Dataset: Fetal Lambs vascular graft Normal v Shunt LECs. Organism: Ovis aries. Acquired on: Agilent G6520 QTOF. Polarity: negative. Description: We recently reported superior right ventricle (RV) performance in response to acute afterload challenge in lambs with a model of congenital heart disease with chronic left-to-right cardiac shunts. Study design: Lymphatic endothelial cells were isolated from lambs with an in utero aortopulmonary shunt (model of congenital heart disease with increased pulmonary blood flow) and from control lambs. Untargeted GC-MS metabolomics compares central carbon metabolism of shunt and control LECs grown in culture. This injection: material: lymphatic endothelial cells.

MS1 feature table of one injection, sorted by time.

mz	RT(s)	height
196.926	1770	5.6e2
253.048	1770	5.2e2
325.221	1771	8.2e2
518.906	1771	4.4e2
227.227	1772	1.8e3
266.180	1772	1.7e3
412.867	1772	1.4e3
439.157	1772	1.3e3
173.977	1772	1.2e3
131.006	1772	5.2e2
335.934	1773	1.1e3
533.867	1773	5.3e2
257.955	1773	4.8e2
129.109	1774	2.1e3
311.202	1774	1.8e3
331.016	1774	9.9e2
536.862	1774	7.8e2
130.105	1774	6.7e2
117.011	1774	6.1e2
59.022	1774	5.1e2
594.833	1775	6.3e2
253.034	1778	5.0e2
129.100	1779	1.6e3
138.027	1779	1.2e3
116.968	1782	1.4e3
116.080	1782	1.0e3
59.019	1782	6.5e2
272.918	1785	9.4e2
115.056	1785	5.3e2
337.936	1786	1.2e3
241.246	1786	1.1e3
331.020	1786	8.6e2
338.936	1786	7.7e2
210.953	1786	7.2e2
431.029	1786	5.6e2
456.885	1788	1.5e3
398.909	1788	1.2e3
247.087	1788	7.1e2
152.055	1788	6.9e2
533.873	1788	5.9e2
430.883	1788	5.5e2
171.162	1789	2.3e3
136.956	1789	2.0e3
473.907	1789	1.1e3
138.037	1789	1.0e3
370.917	1789	9.2e2
274.918	1789	8.3e2
122.983	1789	8.3e2
117.016	1789	4.2e2
177.065	1790	1.0e3
284.303	1790	9.3e2
156.968	1790	9.1e2
281.018	1790	8.3e2
268.186	1790	5.1e2
445.022	1790	4.9e2
134.991	1790	4.6e2
490.858	1790	4.3e2
397.907	1792	1.5e3
414.919	1792	1.4e3
352.900	1792	1.3e3
325.219	1792	1.1e3
335.936	1792	1.0e3
350.897	1792	5.3e2
594.849	1793	5.5e2
144.085	1793	5.0e2
227.231	1794	1.9e3
534.870	1794	1.9e3
267.180	1794	8.8e2
552.873	1794	6.5e2
185.175	1794	6.4e2
395.021	1794	5.8e2
458.881	1794	5.4e2
176.064	1795	2.2e3
129.107	1795	2.1e3
535.860	1795	9.3e2
517.147	1795	8.4e2
745.028	1795	6.1e2
233.075	1796	1.1e3
357.031	1796	5.4e2
456.881	1797	1.7e3
235.208	1797	1.1e3
115.091	1798	1.5e3
138.035	1798	1.1e3
386.853	1798	5.8e2
297.190	1799	8.5e2
181.016	1799	7.8e2
517.159	1799	7.0e2
209.091	1799	5.5e2
129.071	1799	4.2e2
193.080	1800	8.5e2
275.143	1800	4.1e2
235.204	1801	1.3e3
233.946	1801	1.0e3
370.912	1801	6.9e2
431.013	1801	5.8e2
130.107	1801	4.8e2
143.087	1801	4.6e2
533.860	1801	4.6e2
199.196	1802	2.2e3
121.046	1802	1.6e3
177.062	1802	9.8e2
194.955	1803	1.3e3
116.975	1804	1.4e3
158.143	1804	1.1e3
578.861	1804	5.0e2
176.999	1804	4.3e2
414.917	1806	9.9e2
138.956	1806	7.3e2
181.008	1806	4.4e2
534.866	1808	1.9e3
135.987	1808	1.1e3
358.918	1808	5.8e2
143.126	1810	2.1e3
292.926	1810	2.1e3
266.180	1810	1.2e3
338.932	1810	9.6e2
122.984	1810	8.0e2
272.914	1810	7.2e2
213.208	1810	6.7e2
115.056	1810	5.0e2
138.038	1811	1.1e3
536.866	1811	8.7e2
335.941	1811	8.3e2
281.017	1811	6.6e2
594.845	1811	6.3e2
181.016	1811	5.8e2
293.926	1811	5.6e2
156.968	1812	1.2e3
286.945	1812	1.1e3
152.056	1812	9.5e2
337.939	1812	7.2e2
193.080	1812	6.2e2
325.225	1813	9.8e2
535.868	1813	8.6e2
313.020	1813	4.7e2
176.068	1814	2.2e3
171.159	1815	2.2e3
233.951	1815	6.9e2
552.875	1815	5.2e2
136.954	1818	2.2e3
258.947	1819	1.8e3
395.013	1819	5.4e2
241.251	1821	1.1e3
388.864	1821	5.4e2
485.195	1821	5.1e2
235.208	1822	1.2e3
177.064	1822	9.5e2
174.974	1822	9.0e2
331.016	1822	7.5e2
115.091	1823	1.5e3
155.964	1823	1.1e3
395.917	1823	1.0e3
176.070	1824	2.2e3
256.272	1824	1.8e3
456.886	1824	1.6e3
247.094	1824	1.1e3
325.227	1824	9.6e2
381.022	1824	7.2e2
358.920	1824	5.2e2
227.233	1826	1.9e3
286.949	1826	1.3e3
285.138	1826	1.1e3
284.303	1826	9.9e2
288.946	1826	8.6e2
412.876	1826	8.5e2
281.018	1826	8.0e2
214.939	1826	5.8e2
311.208	1827	1.6e3
476.890	1827	1.0e3
152.056	1827	6.7e2
445.027	1827	5.1e2
294.923	1827	4.8e2
281.284	1827	4.3e2
578.884	1827	4.1e2
397.917	1828	1.5e3
121.044	1828	1.4e3
173.982	1828	1.0e3
473.897	1828	9.8e2
439.166	1828	9.0e2
115.057	1828	8.8e2
193.080	1828	5.5e2
268.189	1828	4.5e2
414.923	1829	8.2e2
274.914	1829	7.7e2
174.979	1829	7.6e2
129.072	1829	5.0e2
208.095	1830	1.1e3
398.910	1830	1.0e3
457.889	1830	5.9e2
395.021	1830	5.6e2
131.012	1830	5.2e2
176.954	1830	5.2e2
533.872	1830	4.5e2
115.093	1831	2.0e3
116.088	1831	1.3e3
135.990	1831	1.2e3
235.213	1831	1.0e3
198.983	1831	9.1e2
535.874	1831	9.1e2
231.017	1831	8.7e2
